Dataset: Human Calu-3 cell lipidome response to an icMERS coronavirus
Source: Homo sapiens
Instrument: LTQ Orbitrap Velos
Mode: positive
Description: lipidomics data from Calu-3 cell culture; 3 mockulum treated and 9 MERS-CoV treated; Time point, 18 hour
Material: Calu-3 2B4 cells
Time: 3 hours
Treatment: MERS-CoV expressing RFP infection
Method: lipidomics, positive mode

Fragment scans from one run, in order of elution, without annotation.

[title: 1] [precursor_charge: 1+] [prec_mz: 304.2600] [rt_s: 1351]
        M/Z intensity %
   110.9726           7
   135.9224           8
   189.1625          10
   197.8121           7
   201.1273          73
   202.1302         100
   269.2276           8
   287.2350          23
END

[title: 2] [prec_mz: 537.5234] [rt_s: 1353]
        M/Z intensity %
   268.1830          50
   269.1984         100
   270.2004          54
   477.3058           4
   519.4081           7
   520.2295           8
END

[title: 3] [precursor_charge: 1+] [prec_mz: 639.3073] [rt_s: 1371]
        M/Z intensity %
   337.0231           5
   338.0266           4
   393.0858           7
   394.0887          11
   395.0905           9
   526.1823          17
   527.1846          36
   582.2448          23
   583.2471         100
   639.3107          11
END

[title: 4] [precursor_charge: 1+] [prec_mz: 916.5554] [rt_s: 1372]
        M/Z intensity %
   147.1160           4
   337.0229          18
   393.0847          32
   469.1144          10
   525.1777          53
   581.2410         100
   637.3083           8
END

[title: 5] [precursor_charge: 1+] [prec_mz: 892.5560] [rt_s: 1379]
        M/Z intensity %
   256.2626          13
   393.0847           6
   525.1771          22
   581.2410         100
   637.3033          33
END

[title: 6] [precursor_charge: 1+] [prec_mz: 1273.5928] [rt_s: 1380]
        M/Z intensity %
   337.0233           5
   393.0857           6
   525.1785          23
   581.2413         100
   637.3032          29
END

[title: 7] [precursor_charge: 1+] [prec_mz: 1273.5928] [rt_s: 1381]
        M/Z intensity %
   525.2019          15
   581.2395          39
   637.3179         100
END

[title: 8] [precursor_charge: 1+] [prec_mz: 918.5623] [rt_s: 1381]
        M/Z intensity %
   337.0227          20
   338.0260          11
   393.0854          26
   394.0888          21
   395.0904          10
   469.1136           7
   470.1198           8
   471.1219           5
   525.1776          29
   526.1815          51
   527.1841          32
   581.2409          38
   582.2440         100
   583.2466          84
   638.3074           7
   639.3104           9
END

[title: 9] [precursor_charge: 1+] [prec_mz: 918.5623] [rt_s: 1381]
        M/Z intensity %
   280.2254           5
   281.2326           4
   637.4296          31
   638.4152         100
   639.3271          94
END

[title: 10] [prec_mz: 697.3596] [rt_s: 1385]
        M/Z intensity %
   525.1733           9
   577.5214           5
   581.2407         100
   599.5016           4
   637.3022          88
   659.2875          16
END

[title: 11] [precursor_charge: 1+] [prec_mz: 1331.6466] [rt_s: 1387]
        M/Z intensity %
   393.4418          25
   539.3655          54
   542.1486          13
   610.3376          16
   634.1793          13
   643.6644          14
   659.4399          49
   744.2104          21
   908.2147          27
   957.5419          22
   985.1091          23
  1013.5291          88
  1014.1571         100
  1031.5668          12
  1069.4738          20
  1155.4268          67
  1172.9825          16
  1213.8883          16
  1246.6366          97
  1260.3871          18
  1278.7942          18
  1313.7932          31
END

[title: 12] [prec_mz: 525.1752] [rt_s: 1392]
        M/Z intensity %
   239.7638           7
   413.6614           8
   469.4902         100
END

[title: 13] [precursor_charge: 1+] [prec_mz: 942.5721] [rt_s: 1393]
        M/Z intensity %
   393.0851           7
   525.1783          22
   581.2410         100
   637.3030          31
END

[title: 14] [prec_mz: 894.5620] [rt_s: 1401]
        M/Z intensity %
   637.4612          24
   638.4470          89
   639.3673         100
END

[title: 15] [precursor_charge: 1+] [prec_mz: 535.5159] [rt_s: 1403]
        M/Z intensity %
   256.2746          15
   263.2440           9
   268.2719          35
   280.2796         100
   517.4263           8
END

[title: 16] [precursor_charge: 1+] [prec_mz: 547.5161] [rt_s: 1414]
        M/Z intensity %
   104.1065          37
   105.1097           9
   146.9815           8
   342.3063           5
   487.2787          14
   488.2810         100
END

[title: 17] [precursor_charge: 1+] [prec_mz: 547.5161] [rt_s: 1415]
        M/Z intensity %
   280.2334          16
   292.2705           5
   419.3994           8
   443.3357           9
   461.2952           5
   487.3123          16
   488.3651         100
   489.3712          13
   511.3174           5
   529.5088          15
   530.5223          14
END

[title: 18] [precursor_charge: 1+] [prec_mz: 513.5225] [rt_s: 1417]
        M/Z intensity %
   256.2626          54
   257.2661         100
   258.2688          50
END

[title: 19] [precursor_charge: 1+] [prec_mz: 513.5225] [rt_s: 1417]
        M/Z intensity %
   256.2486          52
   257.2391         100
   258.2438          55
END

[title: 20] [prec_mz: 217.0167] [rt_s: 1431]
        M/Z intensity %
    95.0947           6
   111.0950           6
   115.0697          11
   119.0358          10
   125.9878           4
   129.0301           9
   133.1335          15
   135.0368           4
   155.0761          65
   157.0364          95
   157.9734           5
   161.1137          18
   173.0361         100
   175.0834          18
   175.9573          13
   187.1259           4
   188.9510          14
   199.1314          87
   200.1155           4
END

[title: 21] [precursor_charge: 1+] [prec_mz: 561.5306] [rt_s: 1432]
        M/Z intensity %
   256.2969          14
   271.2103          10
   289.2523          25
   294.3488           8
   306.3522         100
   335.3676           5
   341.3738           6
   352.3872           5
   428.4754           5
   434.1258          33
   443.3591           5
   461.3925           7
   473.5289           5
   500.7641           4
   501.5369           7
   503.3742          27
   543.5349          33
   544.5087          25
   552.6711           4
END

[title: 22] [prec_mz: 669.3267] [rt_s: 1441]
        M/Z intensity %
   181.0256          27
   189.0306           5
   227.0465           5
   245.0932           8
   283.1086          15
   313.1192          39
   369.1816         100
   383.1974           4
   557.2040          47
   613.2667          66
   669.3283          20
END

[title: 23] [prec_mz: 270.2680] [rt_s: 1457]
        M/Z intensity %
    88.0479           5
   111.0610           4
   124.1495           5
   128.9466           6
   136.9565           5
   157.0865           6
   158.1068          12
   164.1434           5
   185.0526           5
   188.0536           4
   206.9104           8
   211.1390           5
   228.1057           6
   233.1109           5
   234.2721          11
   235.1986          41
   242.1659           5
   252.1959          79
   253.1636         100
END

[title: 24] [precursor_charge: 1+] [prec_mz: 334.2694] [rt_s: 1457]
        M/Z intensity %
   304.2602         100
   334.2716          19
END

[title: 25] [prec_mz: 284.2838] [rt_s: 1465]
        M/Z intensity %
   248.2448          61
   249.2038           9
   266.2465         100
   267.2467          16
END

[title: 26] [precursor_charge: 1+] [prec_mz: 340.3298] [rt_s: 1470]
        M/Z intensity %
    95.0844          27
    98.1209          10
   109.1011          16
   118.9673          12
   128.9531          46
   154.1009          11
   160.0048          13
   165.0348          10
   172.0061          40
   174.0210          18
   186.0216          32
   199.8048          10
   200.0367          18
   214.0524          16
   225.1550          10
   234.9182          13
   267.2674         100
   280.2994          25
   298.3079          35
   312.3256          92
   322.3070          23
   324.9844          18
END

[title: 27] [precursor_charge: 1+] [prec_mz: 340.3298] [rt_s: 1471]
        M/Z intensity %
    95.0404           7
    97.1179          11
   171.9537           6
   185.8492          11
   200.0693           9
   214.0446           7
   228.1080           6
   237.1797           6
   242.1216           7
   263.2659          13
   266.2382           7
   267.3255          42
   270.1603           6
   280.2794          23
   281.2587           6
   284.2004           5
   291.2138          13
   298.3098          13
   304.3358           9
   309.3796           6
   322.2692         100
   323.2294          26
END

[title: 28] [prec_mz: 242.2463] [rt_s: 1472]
        M/Z intensity %
    88.0682           9
   101.9721          13
   109.1197           5
   116.1134           5
   143.0106           4
   167.9991           6
   182.1575          23
   183.1978           7
   184.1344           4
   185.0565           5
   189.1441           6
   199.1374           4
   200.2315           5
   206.1862          20
   224.2530         100
   225.2021          70
END

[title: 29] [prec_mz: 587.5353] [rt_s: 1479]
        M/Z intensity %
   271.1571           5
   282.2898          35
   289.2710          12
   305.1175           9
   306.2431         100
   307.1332           6
   370.2516           7
   446.2790          36
   447.0204          26
   467.8109           6
   489.2531           8
   513.3846           7
   514.3640           5
   527.3871           5
   529.3988           7
   531.7104           8
   542.5783           5
   543.5471           5
   551.5978           7
   552.3708          10
   569.4869          55
   570.4500          20
END

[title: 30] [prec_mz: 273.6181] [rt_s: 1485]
        M/Z intensity %
    95.0673          15
   119.1196          27
   121.1151          17
   149.1781          11
   161.1592          19
   177.1721          16
   179.1715          15
   185.1436          23
   199.1516          26
   201.1976          18
   201.8629          18
   203.0954          49
   209.0336          14
   214.1536          11
   217.1090          41
   228.1806          26
   232.0003          13
   244.2565          17
   245.2166          37
   255.2311         100
   256.2398          60
   257.2103          38
END

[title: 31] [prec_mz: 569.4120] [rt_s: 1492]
        M/Z intensity %
   154.0336          38
   157.0152          39
   207.9933          36
   288.2856         100
   288.8940          69
   360.2188          40
   394.2998          37
   426.1624          39
   457.5227          37
END

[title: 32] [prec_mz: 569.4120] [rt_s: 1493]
        M/Z intensity %
   284.2945           6
   285.2914          10
   286.3344           5
   288.2640         100
   429.4226          11
   509.3631          10
   533.4853           6
   534.3409           5
   551.3353          22
   552.4162          11
   560.3135           6
END

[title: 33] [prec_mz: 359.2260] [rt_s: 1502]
        M/Z intensity %
   131.1443          68
   134.0327          71
   163.0128          99
   285.9102          84
   286.8420          88
   288.9999         100
   312.1242          88
   324.9014          91
   332.9496          73
END

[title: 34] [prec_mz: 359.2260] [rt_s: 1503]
        M/Z intensity %
    95.0302          12
   109.0418           6
   149.0949           8
   179.1428           7
   193.0889           7
   197.1005          13
   217.1528           7
   247.1735           8
   255.3087          11
   269.2147          10
   270.9926          32
   275.0499          12
   299.1158          26
   303.2079          20
   315.2290          20
   317.2073          11
   321.2692          31
   323.3382          12
   341.3277         100
   342.2908          22
   350.2305          10
   351.3796          11
END

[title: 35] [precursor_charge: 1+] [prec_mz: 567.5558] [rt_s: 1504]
        M/Z intensity %
   248.3016           4
   283.3080          75
   284.3074         100
   285.3241          67
   549.4881           5
END

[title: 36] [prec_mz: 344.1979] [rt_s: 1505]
        M/Z intensity %
   106.0627          22
   204.9992          14
   217.1205          29
   218.2166          43
   244.0424          10
   245.2451          39
   246.0760          22
   259.1686          14
   260.2741          14
   263.3076          72
   273.0217          16
   275.1489          13
   278.3324          19
   280.3054         100
   285.1527          12
   287.2373          10
   301.2601          13
   315.2882          16
   326.3276          59
   327.2959          46
   340.2758          10
   342.2335          28
END

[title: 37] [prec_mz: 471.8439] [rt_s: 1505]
        M/Z intensity %
   164.1737          23
   165.8336          28
   168.9887          42
   251.1273          33
   304.8800          29
   311.2940          41
   318.0182          26
   326.2401          45
   327.2744          35
   329.1706         100
   383.2036          51
   397.2202          37
   399.3340          50
   424.2530          24
   464.9613          29
END

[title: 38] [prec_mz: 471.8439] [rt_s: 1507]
        M/Z intensity %
   177.0844          11
   263.2242          13
   269.2118          14
   282.2142          13
   302.2497          11
   304.1293          17
   311.2474          19
   315.1086          17
   329.1666          38
   339.2020          19
   350.9928          11
   383.1813          36
   397.1891          30
   398.3760          35
   399.3912          43
   411.4113          28
   412.3362          19
   415.2869          22
   426.3337          11
   453.3298          97
   454.3746         100
   455.4062          43
END

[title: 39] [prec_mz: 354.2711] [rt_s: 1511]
        M/Z intensity %
   103.0712          14
   123.1042           2
   151.1346           2
   152.1319           1
   165.1648           1
   175.0345          10
   193.1992           1
   265.0371           1
   266.9070          10
   280.2412           1
   285.0073           1
   294.2529           2
   309.2912           1
   310.3504           2
   318.3753           2
   319.2920           1
   326.3403           8
   335.3590           2
   336.3215          11
   337.2769           9
   338.9959           1
   354.2724         100
END

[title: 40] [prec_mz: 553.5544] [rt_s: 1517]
        M/Z intensity %
   270.2856          31
   271.2783          57
   272.2878          28
   282.2676          49
   283.2757         100
   284.2793          54
END

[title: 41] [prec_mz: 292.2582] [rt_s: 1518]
        M/Z intensity %
   137.9756           8
   152.1461           6
   154.0865          12
   166.1313          10
   176.1430           7
   193.2088          17
   207.1613          10
   208.1061          12
   220.2710           8
   222.1951           9
   232.1313          13
   234.0408          22
   235.9970           9
   246.2566           6
   247.1327           6
   248.0488           9
   250.0665          29
   257.1992          12
   264.2470          15
   273.0794           8
   274.2133         100
   275.1370          90
END

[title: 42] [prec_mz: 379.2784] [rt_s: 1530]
        M/Z intensity %
   191.1924           3
   193.0246           3
   228.9940           6
   235.2371           3
   277.2074           4
   282.3349           4
   291.1156           9
   305.2730           8
   307.2570           3
   319.2687          11
   320.3008          25
   321.2193           4
   323.2735           6
   325.2833          17
   335.3287           4
   343.3116          13
   344.2447          14
   351.3601           6
   361.3114          74
   362.2462           9
   379.2833         100
END

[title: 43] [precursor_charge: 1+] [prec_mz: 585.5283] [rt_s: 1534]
        M/Z intensity %
   304.2485         100
   357.1945           8
   375.2503           9
   393.3180          10
   437.4263           7
   440.4225          10
   442.3103          11
   444.1925          80
   445.1017          45
   446.3316          10
   450.1609          47
   450.9005          69
   452.5229           7
   487.2722           9
   488.3886          29
   497.3784          10
   498.3478           7
   525.0203           7
   532.3101           7
   567.3734          21
   568.3128          47
   574.0751          12
END

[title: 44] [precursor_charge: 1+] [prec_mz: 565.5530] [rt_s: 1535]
        M/Z intensity %
   282.2650          50
   283.2699         100
   284.2560          55
END

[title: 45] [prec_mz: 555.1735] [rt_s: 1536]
        M/Z intensity %
   272.3076           9
   273.2707           6
   283.1962          10
   284.2006          12
   285.2823          11
   414.3581          37
   495.3741           7
   536.5255          10
   537.4647         100
   538.4308          43
   546.7170           5
END

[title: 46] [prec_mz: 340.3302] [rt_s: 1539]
        M/Z intensity %
   185.9120          12
   200.0976           6
   209.0919           6
   228.0910           8
   242.2895           5
   256.2112           8
   265.3299           8
   266.2449          10
   269.1759          23
   270.1190           6
   276.3008           6
   280.2445           9
   284.2882          10
   294.3347           9
   298.2334           9
   304.1920           9
   305.2972           8
   309.3080          14
   312.2988          15
   322.2838         100
   323.2329          31
   325.0135           9
END

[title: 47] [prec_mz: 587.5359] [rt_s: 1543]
        M/Z intensity %
   282.2874          14
   306.3046          28
   309.3628           6
   445.7147           6
   446.8759          23
   455.4351           6
   487.5523           7
   488.8425           7
   499.4765          10
   513.5873           6
   527.4354          18
   529.4999          18
   530.5511          20
   531.3513         100
   532.4033          24
   543.5427           6
   544.6403          13
   552.5085           9
   560.4601           7
   569.5722          44
   570.6112          20
   572.2262           6
END

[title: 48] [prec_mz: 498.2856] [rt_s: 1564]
        M/Z intensity %
   216.9709         100
   304.2165           4
   409.1000           5
   438.0979           4
   462.6850           5
   480.3697          29
   481.3940          13
   489.7877           4
END

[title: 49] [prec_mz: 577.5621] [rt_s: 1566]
        M/Z intensity %
   265.3026           6
   282.3345          21
   296.2848         100
   308.3022          13
   493.1434           5
   517.4796          12
   518.5615           4
   559.6203          29
   560.6017          17
   569.0711           9
   577.5583          44
END

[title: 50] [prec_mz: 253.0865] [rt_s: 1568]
        M/Z intensity %
    59.0290          32
   123.0932           6
   126.8425           5
   138.0485           8
   139.0414           5
   150.9849           5
   169.0864          10
   175.0629           7
   177.0890           7
   178.1555           4
   179.1871           6
   192.9568          37
   195.0023          71
   196.1260          13
   207.1860          13
   210.8554          51
   217.0460          19
   218.1231          12
   225.1006           7
   235.1259         100
   236.1674          29
END

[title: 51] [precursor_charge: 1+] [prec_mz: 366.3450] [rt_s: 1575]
        M/Z intensity %
   123.0497          12
   151.1306           7
   196.2153           6
   212.1842           8
   226.2155           6
   254.2293          11
   255.2656           8
   268.2302          11
   279.2244          11
   282.1365           8
   285.1949           7
   296.3104           9
   306.2076          21
   307.1719           8
   308.3394          26
   310.2438          11
   311.1222           6
   324.3759          34
   330.2411          12
   331.2208           8
   348.2516         100
   349.2557          67
END

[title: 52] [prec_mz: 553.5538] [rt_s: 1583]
        M/Z intensity %
   270.2114          34
   271.2078          47
   272.1836          21
   282.2148          42
   283.2209         100
   284.1960          59
   311.3363           5
   535.3871           8
   536.3663           5
END

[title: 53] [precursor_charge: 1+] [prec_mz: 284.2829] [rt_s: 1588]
        M/Z intensity %
   248.2224          56
   249.1956          12
   266.2428         100
   267.2126          22
END

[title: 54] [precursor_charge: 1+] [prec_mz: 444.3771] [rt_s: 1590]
        M/Z intensity %
   176.9567          14
   311.3146         100
   325.3499           8
   365.3575           5
   384.2673           7
   426.3467          12
   427.3354          19
END

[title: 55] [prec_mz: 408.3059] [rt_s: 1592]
        M/Z intensity %
   123.0107           4
   220.2280          12
   221.1391          90
   222.1535          20
   248.1636          11
   249.1513          27
   250.1611         100
   266.1224          60
   294.1718           9
   326.2181           8
   327.2412          28
   334.4043           7
   347.3673           4
   348.2090          24
   349.2342          10
   350.3778           4
   362.3332          67
   363.2993           8
   366.3702           6
   390.3601          53
   391.3197          38
   406.3232          22
END

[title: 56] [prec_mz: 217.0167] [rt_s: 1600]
        M/Z intensity %
   111.0041          14
   115.0675          14
   119.1029           9
   121.1384           6
   123.0403           5
   128.9811          15
   135.1095           5
   147.0442           4
   155.0614          70
   155.9725           4
   157.0684         100
   157.9790          10
   161.1054          19
   172.9620          56
   175.1190          26
   176.0329          19
   188.0792           5
   189.0336          10
   199.0679          74
END

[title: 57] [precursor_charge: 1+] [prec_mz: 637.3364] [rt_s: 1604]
        M/Z intensity %
   165.0307          13
   241.0619           7
   297.1240          11
   353.1864          97
   393.0854           6
   525.1583          10
   525.2238          22
   581.2089          18
   581.2849          87
   637.3402         100
END

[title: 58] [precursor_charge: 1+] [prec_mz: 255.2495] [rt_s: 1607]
        M/Z intensity %
   171.2065           4
   219.1617          20
   220.1804          65
   237.1743          49
   238.1715         100
END

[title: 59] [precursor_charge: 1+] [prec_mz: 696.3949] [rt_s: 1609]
        M/Z intensity %
   171.0874          43
   227.1721         100
   377.3466           5
   637.4996           9
   638.4834          84
   639.4805           4
   640.4690           5
   678.5303          18
   679.5635          17
END

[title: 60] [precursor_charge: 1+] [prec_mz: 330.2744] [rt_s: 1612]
        M/Z intensity %
   175.0433           1
   189.1399           1
   194.1836           1
   203.1326           1
   209.0508           1
   210.0745           1
   213.2575           1
   231.0772           1
   246.2104           2
   253.0097           1
   254.0025           2
   270.1334           8
   272.2185           1
   273.0955           1
   288.3286           1
   294.3298           1
   295.2549           1
   298.3331           1
   311.2856           2
   312.2862          15
   313.1891          10
   330.2789         100
END

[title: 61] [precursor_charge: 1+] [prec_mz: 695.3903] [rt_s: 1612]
        M/Z intensity %
   353.1860          12
   449.2368           4
   581.2769          38
   637.3391         100
   695.3909          12
END

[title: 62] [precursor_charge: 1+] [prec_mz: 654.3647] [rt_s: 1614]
        M/Z intensity %
   316.2409           4
   511.4541           8
   569.3423           9
   593.2518           6
   594.3546           5
   595.7841           5
   596.5458           7
   623.7308           4
   636.5930          24
   637.4226         100
END

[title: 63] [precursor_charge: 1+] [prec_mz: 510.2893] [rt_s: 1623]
        M/Z intensity %
   104.1065          59
   124.9994           6
   167.9792          45
   184.0727          21
   449.2384         100
   467.2486           6
   510.2906          23
END
